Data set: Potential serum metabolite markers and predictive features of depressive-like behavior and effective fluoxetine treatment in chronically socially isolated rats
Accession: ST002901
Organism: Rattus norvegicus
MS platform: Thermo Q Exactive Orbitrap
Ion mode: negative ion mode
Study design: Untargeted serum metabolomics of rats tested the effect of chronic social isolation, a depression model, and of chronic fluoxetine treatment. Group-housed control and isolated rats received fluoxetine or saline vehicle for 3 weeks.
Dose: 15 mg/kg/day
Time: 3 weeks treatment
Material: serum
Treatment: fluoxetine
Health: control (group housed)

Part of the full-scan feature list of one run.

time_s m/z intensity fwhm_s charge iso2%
395 214.974 7.7e4 10 - -
395 279.614 7.7e4 13 - -
395 89.002 7.1e4 20 - -
395 162.895 7.0e4 30 - -
395 120.902 6.7e4 108 - -
395 428.959 4.8e4 13 - -
395 253.035 4.6e4 17 - -
395 136.992 4.3e4 17 - -
395 380.175 3.3e4 20 - -
395 309.174 2.9e4 20 - -
395 163.909 2.9e4 34 - -
395 391.088 2.8e4 13 - -
395 135.031 2.7e4 78 - -
395 100.005 2.5e4 23 - -
395 96.961 2.5e4 30 - -
395 264.054 2.4e4 20 - -
395 94.982 2.3e4 13 - -
395 164.892 2.0e4 34 - -
395 206.997 1.8e4 44 - -
395 133.993 1.8e4 20 - -
395 216.052 1.7e4 27 - -
395 172.026 1.7e4 24 - -
395 118.006 1.6e4 140 - -
395 138.972 1.6e4 27 - -
395 116.073 1.4e4 30 - -
395 281.123 1.4e4 13 - -
395 114.935 1.3e4 13 - -
395 79.956 1.1e4 61 - -
395 106.006 1.1e4 91 - -
395 320.081 1.0e4 30 - -
395 191.995 9.9e3 47 - -
395 353.200 8.9e3 57 - -
399 163.062 3.6e5 13 1 -
399 129.057 2.6e5 95 - -
399 160.843 2.4e5 20 - -
399 132.869 2.2e5 24 - -
399 215.033 1.9e5 20 1 31
399 122.977 1.9e5 20 - -
399 162.840 1.8e5 20 - -
399 269.088 1.8e5 13 - -
399 164.059 1.8e5 10 - -
399 116.930 1.7e5 24 - -
399 173.998 1.3e5 17 - -
399 73.030 1.2e5 27 - -
399 251.077 9.9e4 13 - -
399 261.079 9.4e4 17 - -
399 280.622 9.4e4 13 - -
399 376.643 8.5e4 10 2 -
399 115.005 6.9e4 30 - -
399 160.898 6.8e4 27 - -
399 425.147 6.6e4 13 - -
399 356.098 5.7e4 10 - -
399 277.073 5.7e4 20 - -
399 265.148 5.6e4 20 - -
399 110.977 5.4e4 17 - -
399 300.039 4.8e4 13 - -
399 323.902 4.6e4 13 - -
399 326.962 3.9e4 13 - -
399 157.015 3.8e4 27 - -
399 262.986 3.6e4 13 - -
399 310.096 3.5e4 30 - -
399 63.993 3.3e4 23 - -
399 170.834 3.3e4 17 - -
399 92.929 3.2e4 20 - -
399 102.958 3.1e4 20 - -
399 291.108 3.1e4 17 - -
399 263.023 2.9e4 17 - -
399 283.103 2.7e4 17 - -
399 325.900 2.7e4 13 - -
399 399.093 2.3e4 17 - -
399 129.977 2.2e4 20 - -
399 168.837 2.2e4 17 - -
399 205.036 2.2e4 23 - -
399 126.906 2.2e4 20 - -
399 820.586 2.0e4 17 - -
399 202.073 2.0e4 30 - -
399 373.035 1.9e4 24 - -
399 121.945 1.8e4 27 - -
399 297.153 1.8e4 30 - -
399 191.057 1.8e4 81 - -
399 173.046 1.8e4 114 - -
399 152.987 1.6e4 17 - -
399 178.921 1.6e4 27 - -
399 339.200 1.5e4 30 - -
399 305.081 1.5e4 17 - -
399 62.985 1.4e4 81 - -
399 89.037 1.4e4 61 - -
399 305.069 1.3e4 20 - -
399 127.871 1.3e4 24 - -
399 259.094 1.2e4 23 - -
399 204.945 1.2e4 24 - -
399 143.072 1.2e4 148 - -
399 157.052 1.1e4 141 - -
399 82.946 1.1e4 97 - -
399 362.876 9.9e3 17 - -
399 332.174 9.8e3 51 - -
399 188.057 8.9e3 44 - -
402 222.081 1.6e5 13 - -
402 173.094 1.4e5 10 - -
402 229.049 1.1e5 17 - -
402 164.040 9.4e4 13 - -
402 168.035 8.3e4 13 - -
402 164.837 7.7e4 17 - -
402 792.555 5.7e4 13 1 -
402 790.540 5.6e4 10 1 -
402 157.012 5.0e4 37 - -
402 119.948 4.5e4 20 - -
402 197.013 4.1e4 13 - -
402 231.046 3.6e4 17 - -
402 218.067 3.5e4 17 - -
402 192.035 2.6e4 13 - -
402 788.523 2.4e4 13 - -
402 143.866 2.4e4 20 - -
402 257.819 2.3e4 30 - -
402 243.018 2.2e4 24 - -
402 327.108 2.1e4 24 - -
402 117.930 2.1e4 51 - -
402 146.984 1.6e4 20 - -
402 229.953 1.6e4 60 - -
402 165.031 1.4e4 94 - -
402 125.874 1.4e4 34 - -
402 159.880 1.3e4 20 - -
402 158.848 1.2e4 17 - -
402 174.003 1.2e4 57 - -
402 80.975 1.0e4 71 - -
406 119.036 3.8e5 57 - -
406 197.809 2.6e5 13 - -
406 195.811 1.9e5 13 - -
406 199.806 1.3e5 13 - -
406 808.551 9.4e4 13 1 -
406 187.862 8.5e4 17 - -
406 279.094 8.2e4 13 - -
406 189.859 4.6e4 13 - -
406 141.869 3.2e4 27 - -
406 806.534 3.1e4 13 - -
406 291.089 3.0e4 13 - -
406 247.083 2.6e4 17 - -
406 255.822 2.1e4 27 - -
406 175.062 2.0e4 27 - -
406 280.086 1.3e4 30 - -
406 259.816 9.1e3 24 - -
409 162.042 1.6e5 13 - -
409 326.088 1.5e5 10 - -
409 243.968 7.8e4 121 - -
409 193.072 7.4e4 17 - -
409 89.003 5.7e4 37 - -
409 256.067 4.3e4 13 - -
409 239.078 4.1e4 30 - -
409 780.519 3.5e4 20 1 -
409 132.031 1.8e4 10 - -
409 136.042 1.1e4 27 - -
409 336.112 8.9e3 20 - -
412 266.070 2.3e5 14 1 -
412 778.577 2.0e5 10 1 -
412 203.038 1.7e5 17 1 -
412 341.120 1.6e5 20 1 -
412 445.078 1.3e5 10 - -
412 776.560 1.2e5 10 1 -
412 747.517 8.3e4 10 - -
412 151.062 6.4e4 14 - -
412 197.067 4.7e4 14 - -
412 806.607 4.6e4 10 1 -
412 314.101 3.4e4 10 - -
412 362.088 3.0e4 14 - -
412 238.076 2.0e4 14 - -
412 502.170 1.9e4 14 - -
412 156.006 1.6e4 34 - -
412 164.048 1.5e4 63 - -
412 109.042 1.4e4 47 - -
412 146.037 7.9e3 40 - -
416 722.514 2.3e5 14 1 -
416 338.088 1.8e5 17 1 -
416 883.535 1.7e5 14 1 -
416 158.083 1.3e5 24 - -
416 293.176 9.1e4 34 - -
416 179.003 5.3e4 14 - -
416 199.970 4.8e4 14 - -
416 284.138 4.2e4 20 - -
416 234.135 2.8e4 17 - -
416 392.138 1.3e4 17 - -
416 138.094 1.3e4 14 - -
419 766.540 4.5e5 14 1 -
419 871.535 1.2e5 14 1 -
419 173.998 1.1e5 14 - -
419 214.975 8.4e4 14 - -
419 764.524 7.8e4 17 1 -
419 98.398 6.3e4 10 - -
419 89.047 5.5e4 20 - -
419 762.508 4.7e4 20 1 -
419 428.959 4.4e4 14 - -
419 268.038 3.5e4 14 - -
419 254.073 3.3e4 20 2 -
419 657.254 3.2e4 20 - -
419 881.519 3.2e4 17 - -
419 295.013 3.0e4 20 - -
419 394.154 1.5e4 17 - -
419 89.042 1.0e4 47 - -
422 861.550 4.7e5 17 1 16
422 738.508 2.1e5 14 1 -
422 752.559 1.5e5 14 1 -
422 724.528 9.5e4 14 - -
422 780.590 6.7e4 14 1 -
422 276.054 6.2e4 17 - -
422 269.975 3.5e4 17 - -
422 112.017 3.4e4 17 - -
422 509.288 3.4e4 14 - -
422 794.571 3.2e4 20 - -
422 165.020 2.5e4 17 - -
422 201.023 2.1e4 40 - -
422 98.908 1.0e4 37 - -
422 191.011 9.8e3 24 - -
422 191.109 8.3e3 33 - -
422 134.037 7.9e3 20 - -
426 833.519 4.6e5 13 1 23
426 75.009 1.8e5 30 - -
426 740.523 1.2e5 13 1 -
426 483.272 8.3e4 13 - -
426 507.272 5.4e4 13 - -
426 124.009 3.9e4 13 - -
426 268.997 3.1e4 13 - -
426 240.979 3.0e4 50 - -
426 847.535 3.0e4 13 - -
426 299.077 3.0e4 17 - -
426 519.150 1.5e4 20 - -
426 770.567 1.2e4 20 - -
426 185.119 1.2e4 40 - -
426 159.042 7.8e3 20 - -
429 129.057 3.0e5 30 - -
429 714.508 2.7e5 13 - -
429 126.937 2.5e5 13 - -
429 263.023 2.0e5 13 - -
429 716.523 9.6e4 10 - -
429 873.512 7.4e4 13 - -
429 728.559 6.0e4 13 1 -
429 138.032 5.3e4 98 - -
429 206.067 3.5e4 20 - -
429 756.592 3.3e4 17 - -
429 782.534 3.2e4 30 1 -
429 730.574 3.0e4 10 - -
429 877.544 2.4e4 13 - -
429 549.161 2.2e4 17 - -
429 171.948 2.1e4 40 - -
429 89.039 1.6e4 80 - -
429 294.179 1.6e4 37 - -
429 231.032 1.4e4 43 - -
429 137.906 1.3e4 60 - -
429 837.542 1.3e4 26 - -
429 209.095 1.2e4 16 - -
433 132.869 2.0e5 30 - -
433 277.155 1.2e5 10 - -
433 195.052 5.3e4 37 - -
433 185.023 1.9e4 27 - -
433 332.044 1.9e4 23 - -
433 152.987 1.6e4 33 - -
433 232.932 1.5e4 26 - -
433 89.007 1.1e4 47 - -
433 193.036 9.7e3 101 - -
436 207.051 3.4e5 36 1 -
436 258.008 2.1e5 10 - -
436 116.908 2.0e5 20 - -
436 128.934 1.6e5 50 - -
436 399.188 9.3e4 13 - -
436 169.018 7.5e4 13 - -
436 255.088 4.8e4 16 - -
436 325.093 2.5e4 13 - -
436 690.508 1.3e4 13 - -
436 203.057 1.0e4 20 - -
436 165.057 8.3e3 33 - -
439 248.080 4.7e5 13 2 -
439 497.167 3.2e5 13 1 -
439 94.982 2.4e5 13 - -
439 264.055 2.2e5 16 - -
439 249.007 1.2e5 16 - -
439 215.033 9.8e4 30 - -
439 316.110 9.7e4 16 - -
439 373.092 9.5e4 16 - -
439 136.864 6.7e4 67 - -
439 129.021 6.3e4 20 - -
439 220.984 5.8e4 13 - -
439 483.152 5.6e4 13 - -
439 190.055 5.3e4 20 - -
439 116.037 3.7e4 46 - -
439 324.112 3.3e4 10 - -
439 362.103 3.1e4 13 - -
439 249.078 3.0e4 20 - -
439 283.078 2.9e4 30 - -
439 248.922 2.8e4 26 - -
439 346.073 2.1e4 13 - -
439 256.059 1.9e4 23 - -
439 379.106 1.8e4 13 - -
439 146.967 1.7e4 16 - -
439 175.073 1.3e4 23 - -
439 796.585 1.2e4 20 - -
439 161.027 9.9e3 40 - -
442 377.070 1.9e5 13 - -
442 228.010 1.5e5 13 - -
442 242.052 8.4e4 33 - -
442 241.072 7.7e4 13 - -
442 768.555 6.1e4 10 - -
442 243.171 5.7e4 13 - -
442 157.013 4.3e4 36 - -
442 269.088 3.0e4 30 - -
442 354.119 2.7e4 13 - -
442 217.030 2.6e4 26 - -
442 259.816 2.5e4 16 - -
442 102.958 1.8e4 23 - -
442 200.987 1.7e4 16 - -
442 79.957 1.4e4 33 - -
442 362.875 1.1e4 30 - -
442 224.827 1.1e4 13 - -
442 94.973 1.1e4 47 - -
442 122.900 9.8e3 47 - -
442 168.837 9.6e3 16 - -
442 160.063 8.8e3 26 - -
446 197.809 4.6e5 23 - -
446 132.869 3.3e5 13 - -
446 199.806 2.1e5 20 - -
446 187.043 2.0e5 36 1 -
446 134.866 1.8e5 63 - -
446 231.932 1.6e5 77 - -
446 155.875 1.6e5 30 - -
446 187.862 1.3e5 20 - -
446 477.122 8.7e4 13 - -
446 189.859 8.5e4 16 - -
446 255.822 7.7e4 16 - -
446 257.819 7.4e4 16 - -
446 221.013 5.9e4 16 - -
446 186.046 5.0e4 33 - -
446 201.803 4.3e4 16 - -
446 322.095 3.7e4 53 - -
446 143.866 3.2e4 16 - -
446 214.881 2.5e4 16 - -
446 159.870 2.1e4 26 - -
446 144.960 1.8e4 16 - -
446 170.834 1.7e4 13 - -
446 191.856 1.5e4 13 - -
446 222.830 1.4e4 16 - -
446 185.013 1.2e4 26 - -
446 119.948 1.0e4 16 - -
449 171.078 4.1e5 20 1 -
449 195.811 3.5e5 23 - -
449 126.937 2.9e5 33 - -
449 75.009 2.1e5 33 - -
449 265.093 1.4e5 42 - -
449 429.082 1.3e5 10 - -
449 71.014 1.2e5 43 - -
449 178.881 1.0e5 67 - -
449 164.837 9.3e4 16 - -
449 144.031 7.9e4 36 - -
449 157.873 7.3e4 26 - -
449 431.098 6.9e4 13 - -
449 141.869 6.1e4 16 - -
449 522.320 6.1e4 13 - -
449 287.611 5.9e4 13 - -
449 288.620 5.5e4 16 - -
449 180.880 5.1e4 26 - -
449 138.032 4.3e4 20 - -
449 194.998 4.1e4 16 - -
449 115.022 3.1e4 36 - -
449 188.094 3.0e4 20 - -
449 144.104 2.2e4 20 - -
449 125.874 2.2e4 13 - -
449 127.871 1.5e4 13 - -
449 129.977 1.0e4 20 - -
452 810.529 4.2e5 13 1 16
452 206.790 2.9e5 10 - -
452 204.792 2.0e5 10 - -
452 166.001 2.0e5 16 - -
452 178.816 1.9e5 13 - -
452 419.135 9.9e4 13 - -
452 199.997 6.7e4 13 - -
452 231.062 2.8e4 16 - -
452 204.052 1.5e4 36 - -
452 145.943 1.0e4 39 - -
455 287.705 3.9e5 10 - -
455 412.964 3.1e5 13 - -
455 206.977 1.9e5 13 - -
455 289.703 1.4e5 10 - -
455 294.065 1.2e5 10 - -
455 786.529 8.2e4 16 - -
455 252.043 7.9e4 13 - -
455 257.078 6.6e4 13 - -
455 788.544 5.7e4 13 - -
455 435.252 3.9e4 23 - -
455 228.972 3.5e4 20 - -
455 396.037 2.2e4 13 - -
459 252.055 3.2e5 10 - -
459 433.236 3.1e5 23 1 -
459 258.982 2.4e5 20 - -
459 260.980 2.1e5 23 1 -
459 369.083 1.9e5 13 - -
459 390.023 1.5e5 16 - -
459 173.010 1.5e5 20 - -
459 347.017 1.2e5 16 - -
459 304.680 1.2e5 16 - -
459 345.019 1.1e5 16 - -
459 267.850 8.6e4 16 - -
459 180.843 7.7e4 16 - -
459 178.845 7.0e4 13 - -
459 265.852 6.6e4 16 - -
